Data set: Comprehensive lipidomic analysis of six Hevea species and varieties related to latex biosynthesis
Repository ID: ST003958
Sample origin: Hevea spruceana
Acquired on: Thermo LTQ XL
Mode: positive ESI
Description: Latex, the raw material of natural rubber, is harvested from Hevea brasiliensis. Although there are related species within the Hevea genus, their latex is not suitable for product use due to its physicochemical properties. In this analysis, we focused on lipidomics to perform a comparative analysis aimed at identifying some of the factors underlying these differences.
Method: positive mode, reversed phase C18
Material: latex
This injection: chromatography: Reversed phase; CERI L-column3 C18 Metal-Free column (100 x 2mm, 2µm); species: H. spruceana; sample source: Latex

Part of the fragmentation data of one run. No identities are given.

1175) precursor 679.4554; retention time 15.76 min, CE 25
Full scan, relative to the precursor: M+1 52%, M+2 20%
strong (>30%): 119.0852
medium (5-30%): 120.0888 133.0646 679.4563
weak (<5%): 220.9187 284.7890 399.2180 449.7705 466.6736 595.1036 595.8740 630.1185 644.3795

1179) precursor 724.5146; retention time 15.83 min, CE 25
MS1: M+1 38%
strong (>30%): 119.0849
medium (5-30%): 196.1853 210.0723 213.9339 230.7714 252.0907 298.0556 345.7414 373.0703 392.3046 483.3563 600.4691 647.9198 661.7780

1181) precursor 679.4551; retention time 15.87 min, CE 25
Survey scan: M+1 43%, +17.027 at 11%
strong (>30%): 119.0851
medium (5-30%): 120.0891 133.0645 679.4534
weak (<5%): 101.1194 169.8593 191.2241 331.9376 386.7866 618.2260

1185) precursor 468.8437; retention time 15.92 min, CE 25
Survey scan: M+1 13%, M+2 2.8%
strong (>30%): 103.8449 106.5019 110.4336 136.5840 147.5820 220.1310 253.9340 323.6060 448.2802

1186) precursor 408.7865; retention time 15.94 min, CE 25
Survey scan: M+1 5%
strong (>30%): 127.9812 131.0027 165.0502 228.7433 286.0864

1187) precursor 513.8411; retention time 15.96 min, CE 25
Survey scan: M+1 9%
strong (>30%): 103.0843 110.1500 241.0903 247.2437 266.1860 283.0621 325.9373 329.6899 392.8943 482.3295

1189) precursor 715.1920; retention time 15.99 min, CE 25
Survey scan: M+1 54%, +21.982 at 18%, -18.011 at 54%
strong (>30%): 121.0281 697.1840
medium (5-30%): 102.9259 230.7781 272.9066 327.6622 499.6571 528.1537 608.7054 698.1768

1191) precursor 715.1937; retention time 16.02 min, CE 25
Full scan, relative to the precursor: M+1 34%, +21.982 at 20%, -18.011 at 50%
strong (>30%): 121.0281 697.1823
medium (5-30%): 145.9656 168.0149 191.8919 199.8432 434.0634 501.2090 527.1599 532.1913 566.1426 698.1801 707.0630

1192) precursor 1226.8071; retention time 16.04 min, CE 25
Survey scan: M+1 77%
strong (>30%): 259.1683 1106.6692 1129.8881
medium (5-30%): 117.9611 165.9910 216.2017 234.1029 241.8335 318.3492 350.7900 622.8259 663.6694 843.1342

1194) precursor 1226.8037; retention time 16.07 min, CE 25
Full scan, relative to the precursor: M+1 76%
strong (>30%): 259.1687
medium (5-30%): 245.2377 269.8208 330.1585 333.0274 494.4824 526.0717 612.9568 792.1165 911.7631 970.6429 1102.6776 1129.8959 1185.0664

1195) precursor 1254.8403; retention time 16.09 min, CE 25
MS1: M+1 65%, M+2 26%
strong (>30%): 256.3206 259.1683 324.2839 425.4819 548.4148 729.2419 1129.9010
medium (5-30%): 103.9991 278.8003 280.1374 554.8249 643.5560 959.2601 1095.1840

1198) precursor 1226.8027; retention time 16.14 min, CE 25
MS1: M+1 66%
strong (>30%): 108.1378 112.1367 153.9582 180.8329 206.9526 259.1699 299.0245 343.6525 385.1648 393.7310 614.7978 730.7252 882.9513 1146.5671

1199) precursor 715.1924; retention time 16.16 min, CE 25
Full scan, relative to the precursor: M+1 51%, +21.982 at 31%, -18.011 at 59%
strong (>30%): 121.0283 697.1844
medium (5-30%): 108.0314 142.8855 246.9243 266.0624 398.3973 529.4634 636.4333 683.0281 698.1824

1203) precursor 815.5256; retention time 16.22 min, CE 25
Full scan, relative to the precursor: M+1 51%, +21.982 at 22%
strong (>30%): 815.5240
medium (5-30%): 122.1050 166.8946 208.0201 220.0779 333.8154 365.7115 389.8856 576.5396 763.1682 764.3115 776.3732

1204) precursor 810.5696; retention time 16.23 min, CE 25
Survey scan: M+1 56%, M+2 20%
strong (>30%): 196.1263 208.2606 259.8749 271.8865 317.1741 368.3900 423.1602 602.1943 614.8432 703.0549

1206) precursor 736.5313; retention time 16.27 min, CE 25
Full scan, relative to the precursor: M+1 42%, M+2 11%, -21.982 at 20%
strong (>30%): 736.5319
weak (<5%): 148.8188 151.9831 154.9869 197.9390 216.0684 228.8166 290.0627 458.1023 481.9542 545.9622 568.0963

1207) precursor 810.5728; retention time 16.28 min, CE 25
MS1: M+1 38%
strong (>30%): 104.8718 116.1352 135.9967 207.0547 272.8318 337.9816 554.2239 578.6251 690.7672 752.2591

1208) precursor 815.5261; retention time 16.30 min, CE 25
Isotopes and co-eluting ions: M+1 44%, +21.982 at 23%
strong (>30%): 815.5231
medium (5-30%): 101.9418 176.0493 235.2947 293.7786 309.9167 473.8448 570.9886 588.1123 636.7316 688.9528

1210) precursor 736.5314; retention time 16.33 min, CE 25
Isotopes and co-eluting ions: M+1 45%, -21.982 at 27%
strong (>30%): 736.5310
weak (<5%): 188.1329 255.7145 261.7889 282.2863 317.9929 568.8301 687.0703

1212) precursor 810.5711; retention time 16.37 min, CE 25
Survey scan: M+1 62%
strong (>30%): 217.8651 276.9976 286.0971 320.7476 366.4343 387.9019 468.8031 513.9848 742.1115

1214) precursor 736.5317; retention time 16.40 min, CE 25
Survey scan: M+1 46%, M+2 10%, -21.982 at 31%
strong (>30%): 736.5312
weak (<5%): 118.1007 530.4108 535.7677 579.1115

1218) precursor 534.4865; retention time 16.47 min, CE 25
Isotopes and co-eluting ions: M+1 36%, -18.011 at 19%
strong (>30%): 262.2527 534.4876
medium (5-30%): 131.8678 166.9526 170.0804 205.8864 265.2538 319.8024 320.0616 402.3420 408.1819 463.7682 486.3002 522.0837

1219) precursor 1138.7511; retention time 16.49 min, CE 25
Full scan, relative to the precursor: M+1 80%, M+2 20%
strong (>30%): 190.2304 554.7946 563.2189 618.1804 619.2863 675.3509 729.3069 731.4103 785.3517 787.4617 921.9166 1129.9258
medium (5-30%): 146.9652 261.7512

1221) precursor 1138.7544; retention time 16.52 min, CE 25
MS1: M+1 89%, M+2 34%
strong (>30%): 176.0950 416.1698 513.3978 563.2225 619.2892 674.4824 675.3482 729.2853 731.4120 764.1118 785.3382 787.4680 843.5432 1129.9296

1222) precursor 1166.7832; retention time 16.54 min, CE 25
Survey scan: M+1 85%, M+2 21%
strong (>30%): 186.7767 334.7501 337.7662 490.6615 520.8490 520.9753 573.2163 643.6608 754.2650 762.6918 779.7555 1005.5782 1129.8951 1166.7842

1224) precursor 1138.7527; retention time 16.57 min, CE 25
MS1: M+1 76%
strong (>30%): 105.0782 113.0948 151.0427 451.0678 563.2227 575.0052 619.2839 645.8553 675.3491 729.2911 731.4200 787.4763 1048.9702 1129.8838

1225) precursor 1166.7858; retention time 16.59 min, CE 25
strong (>30%): 278.1606 318.8005 644.7653 812.0335 945.2579 1051.3872 1129.8844 1131.2168

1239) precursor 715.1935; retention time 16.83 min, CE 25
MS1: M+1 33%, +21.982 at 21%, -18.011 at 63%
strong (>30%): 121.0279 697.1823
medium (5-30%): 112.8671 165.9548 166.9917 170.8742 230.0009 401.1025 443.7307 532.0432 551.6727 599.5109 671.0400 698.9271

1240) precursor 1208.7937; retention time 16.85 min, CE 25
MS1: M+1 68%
strong (>30%): 125.9001 177.0622 214.8097 217.0886 256.1768 256.2545 264.2354 274.9558 275.7711 289.6833 306.1348 490.0941 1129.8843

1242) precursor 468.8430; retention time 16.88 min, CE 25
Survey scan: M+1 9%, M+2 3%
strong (>30%): 100.4952 102.6486 108.9216 140.7850 231.0472 379.2632 416.5356

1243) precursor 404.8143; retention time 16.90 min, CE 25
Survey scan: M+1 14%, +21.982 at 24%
strong (>30%): 136.4420 151.9588 152.7293 241.6709 311.0079 348.9425

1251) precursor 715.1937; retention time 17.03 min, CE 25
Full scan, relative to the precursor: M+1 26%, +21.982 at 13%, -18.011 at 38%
strong (>30%): 121.0281 697.1829
medium (5-30%): 206.1150 417.2190 449.8349 549.6877 578.7100 591.1437 623.3526 713.2205

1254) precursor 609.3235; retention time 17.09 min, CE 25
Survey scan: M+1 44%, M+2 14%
strong (>30%): 609.3243
weak (<5%): 114.9041 120.1241 219.9937 228.1527 329.3021 423.1074 466.9835 482.4751

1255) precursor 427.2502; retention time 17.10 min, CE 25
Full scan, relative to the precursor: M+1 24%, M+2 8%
strong (>30%): 427.2509
medium (5-30%): 229.0001
weak (<5%): 131.0729 181.0015 198.9718 221.9250 295.0780 298.2354

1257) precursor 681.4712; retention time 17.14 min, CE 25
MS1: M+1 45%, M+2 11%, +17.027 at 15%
strong (>30%): 119.0850
medium (5-30%): 347.7382 681.4650
weak (<5%): 130.0717 137.1114 342.6817 381.8565 513.3350 624.4985 637.0720

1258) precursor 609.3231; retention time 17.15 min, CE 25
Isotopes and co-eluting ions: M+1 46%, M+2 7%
strong (>30%): 609.3237
medium (5-30%): 188.2021 481.1817
weak (<5%): 114.0215 123.8544 202.9808 204.9880 224.1371 229.2048 256.1963 378.8613 445.5157 548.5555 581.2905

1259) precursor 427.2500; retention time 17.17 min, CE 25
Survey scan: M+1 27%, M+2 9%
strong (>30%): 427.2514
medium (5-30%): 107.1001 134.9398 153.8098 265.0054 275.0505 281.2288 289.0612 341.1241
weak (<5%): 166.8710 166.8761

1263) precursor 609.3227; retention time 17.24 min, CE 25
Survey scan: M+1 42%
strong (>30%): 609.3240
medium (5-30%): 207.8535

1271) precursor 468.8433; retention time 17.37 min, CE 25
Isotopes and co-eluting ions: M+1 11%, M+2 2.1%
strong (>30%): 127.1254 161.8667 236.8806 256.9523 320.2886

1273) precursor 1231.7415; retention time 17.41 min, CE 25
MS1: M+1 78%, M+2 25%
strong (>30%): 1231.7438
medium (5-30%): 154.8121 172.9797 301.1653 353.1203 370.7040 455.9604 472.2209 543.4407 709.8915 784.3010 1106.6694 1129.9031 1167.6389

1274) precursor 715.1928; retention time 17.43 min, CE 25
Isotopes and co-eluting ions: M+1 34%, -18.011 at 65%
strong (>30%): 121.0279 697.1827
medium (5-30%): 159.0832 195.9875 201.0528 211.9001 518.3586 581.5455 708.5226

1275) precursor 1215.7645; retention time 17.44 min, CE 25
strong (>30%): 1215.7609
medium (5-30%): 154.9703 195.1966 379.1857 501.7521 554.7405

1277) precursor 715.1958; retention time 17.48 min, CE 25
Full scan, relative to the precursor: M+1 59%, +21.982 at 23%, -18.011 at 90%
strong (>30%): 121.0280 697.1830
medium (5-30%): 252.9012 268.1765 334.8704 353.3540 390.9194 698.1925

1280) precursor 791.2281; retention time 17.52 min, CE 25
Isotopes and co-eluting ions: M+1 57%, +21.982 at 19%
strong (>30%): 121.0277 791.2287
medium (5-30%): 108.9827 345.9269 398.7489 487.7817 577.5126 744.5283

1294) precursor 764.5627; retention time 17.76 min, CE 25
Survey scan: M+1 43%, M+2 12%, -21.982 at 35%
strong (>30%): 764.5640

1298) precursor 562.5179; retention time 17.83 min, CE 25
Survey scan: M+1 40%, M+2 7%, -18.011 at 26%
strong (>30%): 262.2527 562.5185
medium (5-30%): 250.2516 263.2552 277.3003 280.2641 300.2860 465.0413 544.5078 545.5117
weak (<5%): 125.0983 193.7742 417.1026 532.5129

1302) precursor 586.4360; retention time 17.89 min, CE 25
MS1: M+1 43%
strong (>30%): 474.3123 530.3742 586.4376
medium (5-30%): 418.2491 475.3143 531.3795
weak (<5%): 354.2501 543.5154 561.5613

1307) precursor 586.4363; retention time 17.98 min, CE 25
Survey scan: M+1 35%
strong (>30%): 474.3122 530.3751 586.4365
medium (5-30%): 117.1155 181.1905 253.0052 271.7072 343.9217 418.2476 475.3163 511.4148 531.3739 558.9278

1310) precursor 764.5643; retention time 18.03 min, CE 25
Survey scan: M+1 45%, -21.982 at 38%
strong (>30%): 764.5638
weak (<5%): 198.1135 227.0338 279.9207 419.2026 534.0685 629.1241 707.6937 740.6688

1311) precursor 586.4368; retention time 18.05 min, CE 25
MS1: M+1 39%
strong (>30%): 474.3118 530.3759 586.4367
medium (5-30%): 201.7589 215.2365 220.2475 326.7944 418.2444 475.3132 476.3891 483.3413 516.3499 531.3736 578.9741

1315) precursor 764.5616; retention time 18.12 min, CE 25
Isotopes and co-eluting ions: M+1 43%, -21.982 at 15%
strong (>30%): 764.5634
medium (5-30%): 154.8230 325.7585 345.8821 449.8414 639.6339

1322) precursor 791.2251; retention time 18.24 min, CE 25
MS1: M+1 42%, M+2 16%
strong (>30%): 121.0278 791.2234
medium (5-30%): 104.9923 182.0660 187.8501 213.0519 257.9308 260.0477 574.1747 581.6010 697.1967 736.0917

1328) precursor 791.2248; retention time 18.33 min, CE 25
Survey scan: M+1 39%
strong (>30%): 121.0276 791.2209
medium (5-30%): 213.0547 387.7915 502.3670 516.7393 538.3829 581.3702 726.8875 748.8538

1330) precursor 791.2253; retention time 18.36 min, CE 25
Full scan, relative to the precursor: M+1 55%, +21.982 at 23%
strong (>30%): 121.0277 213.0532 791.2229
medium (5-30%): 167.8491 180.1395 197.9987 394.3431 428.1507 572.2188 662.2133 698.1768 728.7419 744.7608

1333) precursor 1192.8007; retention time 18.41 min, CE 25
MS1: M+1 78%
strong (>30%): 259.1684
medium (5-30%): 117.9416 153.1782 197.0815 302.7392 513.1444 559.4075 675.3746 750.9833 805.4658 853.1240 1129.9324

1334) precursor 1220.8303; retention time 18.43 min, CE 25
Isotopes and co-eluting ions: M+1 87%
strong (>30%): 259.1684
medium (5-30%): 147.9679 324.8097 354.7948 367.4514 594.5388 597.3026 612.8305 989.7208 1081.4950 1106.6725 1117.8401 1132.3115 1142.0867

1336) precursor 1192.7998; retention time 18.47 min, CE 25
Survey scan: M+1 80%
strong (>30%): 259.1681
medium (5-30%): 309.1163 402.9684 411.3129 471.0980 497.4698 502.8038 543.5855 655.8021 700.0176 723.9807 921.1445 1106.6648 1129.9115

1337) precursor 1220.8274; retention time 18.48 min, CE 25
strong (>30%): 259.1680
medium (5-30%): 203.0579 262.1894 264.8990 279.3143 469.4679 751.5173 1106.6642 1129.9338

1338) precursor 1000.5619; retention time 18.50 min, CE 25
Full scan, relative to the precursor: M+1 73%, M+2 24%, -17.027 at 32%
strong (>30%): 118.8351 177.0497 197.1267 238.0861 249.9240 354.8458 378.3051 392.2632 398.4639 672.8688 708.9528 874.1161 897.9088

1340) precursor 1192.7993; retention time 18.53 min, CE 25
strong (>30%): 259.1684
medium (5-30%): 244.7359 260.1725 464.5311 557.0833 663.9135 711.9617 746.5099 924.8193 961.4728 1051.9559 1106.6056 1129.9050 1153.8164
